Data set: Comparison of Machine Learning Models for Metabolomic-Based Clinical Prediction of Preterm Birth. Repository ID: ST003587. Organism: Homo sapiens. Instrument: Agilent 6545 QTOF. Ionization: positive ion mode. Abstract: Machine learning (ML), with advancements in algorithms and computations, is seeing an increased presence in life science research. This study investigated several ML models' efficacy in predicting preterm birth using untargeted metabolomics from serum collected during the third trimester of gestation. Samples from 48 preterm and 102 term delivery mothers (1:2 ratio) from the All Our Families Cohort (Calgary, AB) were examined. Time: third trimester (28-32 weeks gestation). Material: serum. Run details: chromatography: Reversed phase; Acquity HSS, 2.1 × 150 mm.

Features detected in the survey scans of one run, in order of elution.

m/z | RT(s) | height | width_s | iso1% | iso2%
473.816 | 504 | 9.0e2 | 12 | - | -
244.637 | 504 | 7.9e2 | 4 | - | -
472.301 | 504 | 3.6e3 | 4 | 25 | -
414.298 | 504 | 1.6e3 | 3 | 33 | -
265.148 | 504 | 8.0e2 | 4 | - | -
269.171 | 505 | 4.1e3 | 4 | 12 | -
450.320 | 505 | 3.9e3 | 3 | 24 | -
432.308 | 505 | 9.8e2 | 3 | 30 | -
467.166 | 505 | 3.1e3 | 3 | 24 | -
307.047 | 505 | 3.0e3 | 4 | 15 | -
242.069 | 505 | 1.3e3 | 3 | - | -
454.281 | 505 | 1.7e3 | 11 | - | -
588.429 | 505 | 1.0e3 | 12 | - | -
181.038 | 505 | 7.5e2 | 4 | - | -
531.218 | 506 | 2.2e3 | 3 | 29 | -
137.523 | 506 | 1.8e3 | 4 | - | -
121.028 | 506 | 1.2e3 | 4 | - | -
114.501 | 506 | 1.2e3 | 4 | - | -
93.989 | 506 | 1.2e3 | 4 | - | -
463.231 | 506 | 1.0e3 | 4 | - | -
172.052 | 506 | 9.9e2 | 5 | - | -
594.388 | 506 | 8.3e2 | 12 | - | -
299.182 | 506 | 4.4e3 | 3 | 14 | -
360.177 | 506 | 7.5e2 | 4 | - | -
549.359 | 506 | 4.5e3 | 11 | 22 | 6
454.783 | 506 | 8.5e2 | 9 | - | -
451.803 | 506 | 7.5e2 | 11 | 64 | -
209.117 | 507 | 1.7e3 | 3 | - | -
174.559 | 507 | 7.9e2 | 4 | - | -
251.127 | 507 | 2.4e3 | 4 | 20 | -
544.403 | 507 | 1.6e3 | 12 | 24 | -
379.207 | 507 | 1.4e3 | 3 | - | -
437.192 | 508 | 4.5e3 | 4 | 23 | -
349.161 | 508 | 8.6e2 | 4 | - | -
439.229 | 509 | 1.5e3 | 5 | 24 | -
313.176 | 509 | 9.4e2 | 5 | - | -
500.377 | 509 | 1.9e3 | 11 | 27 | -
432.268 | 509 | 1.3e3 | 10 | 46 | -
332.315 | 510 | 1.2e3 | 4 | - | -
330.299 | 511 | 1.1e3 | 4 | 27 | -
295.187 | 511 | 8.2e2 | 13 | - | -
193.120 | 511 | 7.7e2 | 5 | - | -
456.351 | 511 | 1.9e3 | 11 | 27 | -
153.127 | 511 | 1.2e3 | 4 | - | -
171.138 | 512 | 1.2e3 | 4 | - | -
209.153 | 512 | 5.1e3 | 4 | 14 | -
233.609 | 512 | 1.8e3 | 4 | 25 | -
326.195 | 512 | 1.4e3 | 4 | - | -
277.140 | 512 | 1.1e3 | 4 | - | -
425.184 | 512 | 1.0e3 | 4 | - | -
659.406 | 512 | 7.7e2 | 11 | 73 | -
176.143 | 513 | 5.1e3 | 4 | 13 | -
213.096 | 513 | 3.8e3 | 4 | 24 | -
231.135 | 513 | 3.0e3 | 4 | 13 | -
404.262 | 513 | 2.2e3 | 4 | 25 | -
462.310 | 513 | 1.4e3 | 10 | - | -
306.204 | 513 | 1.3e3 | 4 | - | -
96.960 | 513 | 1.1e3 | 84 | - | -
431.200 | 513 | 9.2e2 | 4 | - | -
423.234 | 513 | 9.5e2 | 4 | - | -
410.254 | 513 | 9.0e2 | 9 | - | -
121.088 | 513 | 8.7e2 | 4 | - | -
303.155 | 514 | 1.4e3 | 4 | - | -
329.208 | 514 | 8.8e2 | 17 | - | -
491.298 | 515 | 8.2e2 | 14 | - | -
637.895 | 515 | 7.5e2 | 11 | 50 | -
186.185 | 516 | 2.6e3 | 4 | 14 | -
439.228 | 516 | 1.5e3 | 5 | 23 | -
272.293 | 516 | 8.0e2 | 5 | - | -
339.176 | 516 | 5.3e3 | 11 | 15 | -
415.210 | 516 | 1.5e3 | 4 | 32 | -
615.380 | 516 | 1.2e3 | 11 | 72 | -
160.956 | 516 | 9.6e2 | 85 | - | -
321.166 | 516 | 8.8e2 | 5 | - | -
453.166 | 516 | 7.7e2 | 3 | - | -
590.890 | 516 | 8.7e2 | 12 | - | -
207.135 | 517 | 1.6e3 | 4 | - | -
593.869 | 517 | 1.0e3 | 10 | - | -
395.202 | 517 | 1.1e3 | 4 | - | -
185.154 | 517 | 9.1e2 | 3 | - | -
612.902 | 517 | 7.6e2 | 11 | - | -
195.583 | 517 | 1.8e3 | 4 | 26 | -
308.125 | 517 | 1.4e3 | 4 | - | -
355.148 | 517 | 8.3e2 | 4 | - | -
469.286 | 518 | 9.0e2 | 15 | - | -
286.143 | 518 | 8.6e2 | 4 | - | -
305.171 | 518 | 1.1e3 | 10 | - | -
305.207 | 518 | 9.1e2 | 9 | - | -
252.122 | 519 | 1.7e3 | 4 | - | -
568.876 | 519 | 9.3e2 | 10 | - | -
348.988 | 519 | 4.5e3 | 5 | 9 | -
251.163 | 519 | 4.3e3 | 4 | 15 | -
571.354 | 519 | 1.8e3 | 10 | 24 | -
98.984 | 519 | 1.8e3 | 6 | - | -
352.983 | 519 | 1.3e3 | 5 | - | -
135.080 | 519 | 1.3e3 | 4 | - | -
119.086 | 519 | 9.8e2 | 5 | - | -
265.140 | 519 | 7.3e2 | 10 | - | -
289.176 | 520 | 2.2e3 | 4 | - | -
327.006 | 520 | 2.1e3 | 6 | - | -
523.300 | 520 | 1.3e3 | 3 | - | -
417.223 | 520 | 2.9e3 | 4 | 25 | -
329.004 | 520 | 2.3e3 | 5 | - | -
317.135 | 520 | 1.5e3 | 4 | - | -
447.273 | 520 | 1.4e3 | 14 | 46 | -
165.572 | 520 | 9.0e2 | 4 | - | -
350.986 | 520 | 4.3e3 | 5 | - | -
239.125 | 520 | 1.0e3 | 4 | - | -
373.254 | 521 | 3.3e3 | 6 | 18 | -
278.179 | 521 | 1.3e3 | 5 | - | -
571.855 | 521 | 9.6e2 | 11 | - | -
212.200 | 521 | 9.3e2 | 4 | - | -
81.520 | 521 | 8.1e2 | 16 | - | -
330.299 | 521 | 1.8e3 | 4 | 27 | -
425.260 | 521 | 1.7e3 | 13 | 44 | -
255.194 | 521 | 8.3e2 | 5 | - | -
339.213 | 521 | 7.7e2 | 6 | - | -
407.202 | 522 | 2.8e3 | 5 | 20 | -
184.590 | 522 | 1.3e3 | 3 | - | -
337.197 | 522 | 1.0e3 | 5 | - | -
164.077 | 522 | 9.9e2 | 3 | - | -
327.155 | 522 | 9.1e2 | 4 | - | -
345.202 | 522 | 5.5e3 | 4 | 18 | -
257.174 | 522 | 1.9e3 | 4 | 17 | -
271.189 | 522 | 1.5e3 | 4 | - | -
549.843 | 522 | 9.6e2 | 12 | 36 | -
200.106 | 523 | 1.7e3 | 3 | - | -
546.863 | 523 | 8.3e2 | 11 | - | -
452.188 | 523 | 7.4e2 | 8 | - | -
341.171 | 523 | 7.3e2 | 6 | - | -
361.257 | 523 | 4.1e3 | 3 | 21 | -
343.246 | 523 | 3.9e3 | 3 | 18 | -
517.275 | 523 | 1.8e3 | 3 | 27 | -
444.795 | 524 | 8.9e2 | 13 | - | -
403.247 | 524 | 2.1e3 | 14 | 14 | -
527.829 | 524 | 8.1e2 | 12 | - | -
363.176 | 524 | 4.1e3 | 4 | 15 | -
475.286 | 524 | 7.7e2 | 8 | - | -
527.328 | 525 | 1.5e3 | 11 | - | -
445.198 | 525 | 1.0e3 | 11 | - | -
524.850 | 525 | 9.1e2 | 11 | 67 | -
315.155 | 525 | 7.8e2 | 5 | - | -
403.748 | 525 | 7.6e2 | 13 | - | -
235.167 | 525 | 2.1e3 | 5 | - | -
422.783 | 525 | 1.1e3 | 11 | 51 | -
309.159 | 526 | 3.3e3 | 3 | 20 | -
381.234 | 526 | 1.7e3 | 13 | - | -
379.171 | 526 | 1.6e3 | 4 | - | -
400.769 | 526 | 1.0e3 | 15 | - | -
279.155 | 527 | 1.4e3 | 6 | - | -
237.145 | 527 | 8.8e2 | 7 | - | -
412.320 | 527 | 4.4e3 | 5 | 24 | -
739.479 | 527 | 1.3e3 | 12 | 36 | -
329.228 | 528 | 4.5e3 | 5 | 17 | -
253.631 | 528 | 1.4e3 | 3 | - | -
224.603 | 528 | 1.3e3 | 4 | - | -
323.181 | 528 | 7.7e2 | 8 | - | -
468.307 | 528 | 3.9e3 | 4 | 20 | -
386.252 | 528 | 2.3e3 | 4 | 27 | -
407.181 | 528 | 1.6e3 | 3 | 23 | -
505.316 | 528 | 1.6e3 | 11 | 45 | -
490.289 | 529 | 1.5e3 | 4 | - | -
351.214 | 529 | 1.3e3 | 4 | 25 | -
370.230 | 529 | 1.0e3 | 3 | - | -
759.427 | 529 | 9.8e2 | 3 | 43 | -
269.171 | 529 | 8.4e2 | 4 | - | -
163.585 | 530 | 2.3e3 | 4 | 17 | -
283.129 | 530 | 2.0e3 | 4 | 21 | -
331.141 | 530 | 1.0e3 | 4 | - | -
502.837 | 530 | 7.8e2 | 11 | - | -
453.244 | 530 | 1.2e3 | 4 | - | -
777.392 | 530 | 1.9e3 | 3 | 38 | -
172.169 | 531 | 2.7e3 | 4 | 13 | -
181.075 | 531 | 9.6e2 | 4 | - | -
431.260 | 531 | 9.1e2 | 5 | - | -
690.497 | 531 | 8.5e2 | 12 | 45 | -
160.562 | 531 | 1.7e3 | 4 | - | -
233.587 | 531 | 1.6e3 | 4 | 30 | -
404.218 | 531 | 1.3e3 | 4 | 36 | -
254.100 | 531 | 1.1e3 | 4 | 33 | -
339.213 | 532 | 2.5e3 | 4 | 21 | -
425.147 | 532 | 9.7e2 | 3 | - | -
432.250 | 532 | 7.8e2 | 5 | - | -
325.174 | 532 | 9.8e2 | 3 | - | -
695.453 | 532 | 2.6e3 | 12 | 32 | -
651.427 | 533 | 4.0e3 | 12 | 30 | 7
483.302 | 533 | 1.1e3 | 10 | - | -
314.304 | 533 | 7.4e2 | 4 | - | -
646.471 | 533 | 1.2e3 | 12 | - | -
323.146 | 534 | 1.9e3 | 14 | - | -
369.226 | 535 | 4.8e3 | 4 | - | -
325.162 | 535 | 3.4e3 | 4 | - | -
363.213 | 535 | 1.1e3 | 4 | 27 | -
347.181 | 535 | 1.0e3 | 5 | - | -
251.198 | 535 | 8.7e2 | 6 | - | -
461.289 | 535 | 8.1e2 | 8 | - | -
305.171 | 535 | 1.2e3 | 4 | - | -
644.401 | 535 | 7.9e2 | 12 | 72 | -
311.231 | 535 | 7.4e2 | 3 | - | -
359.218 | 536 | 2.1e3 | 4 | 22 | -
